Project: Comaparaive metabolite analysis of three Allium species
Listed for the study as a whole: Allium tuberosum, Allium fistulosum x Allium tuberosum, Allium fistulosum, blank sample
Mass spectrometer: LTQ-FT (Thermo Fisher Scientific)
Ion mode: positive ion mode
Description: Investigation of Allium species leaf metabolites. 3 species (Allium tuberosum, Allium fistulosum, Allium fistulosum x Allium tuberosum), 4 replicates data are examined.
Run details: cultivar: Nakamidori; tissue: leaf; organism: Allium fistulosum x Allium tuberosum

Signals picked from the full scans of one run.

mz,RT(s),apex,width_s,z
344.136,1703,3.9e4,9,-
719.180,1703,2.8e4,9,-
444.074,1704,8.1e4,11,-
787.216,1704,5.8e4,7,-
981.985,1704,4.8e4,13,2
485.100,1704,3.4e4,9,-
1123.677,1704,2.9e4,13,1
721.177,1704,2.8e4,7,-
240.564,1704,2.8e4,7,-
628.194,1706,1.8e4,34,-
610.304,1706,1.5e4,105,-
810.400,1708,9.0e4,27,-
344.144,1708,5.3e4,14,-
469.353,1708,4.7e4,60,-
266.233,1710,3.7e4,27,-
477.196,1710,2.3e4,9,-
227.983,1710,1.7e4,84,-
376.042,1713,4.6e4,20,-
811.436,1713,2.3e4,63,-
195.088,1713,1.9e4,22,-
142.097,1715,4.4e4,9,-
558.920,1715,3.0e4,73,-
554.176,1715,1.4e4,29,-
224.012,1717,8.4e4,17,-
382.029,1717,2.1e4,68,-
249.206,1718,3.5e4,40,-
419.441,1718,1.5e4,26,-
609.260,1720,5.8e4,20,-
142.098,1722,3.4e4,11,-
347.085,1722,2.7e4,87,-
376.032,1722,2.1e4,109,-
242.074,1724,3.1e4,68,-
540.946,1726,5.5e4,87,-
627.243,1726,3.9e4,11,-
558.585,1726,3.6e4,25,-
821.360,1728,6.7e4,8,-
266.232,1728,3.2e4,20,-
419.191,1728,2.4e4,37,-
380.037,1728,1.6e4,78,-
142.097,1730,4.5e4,42,-
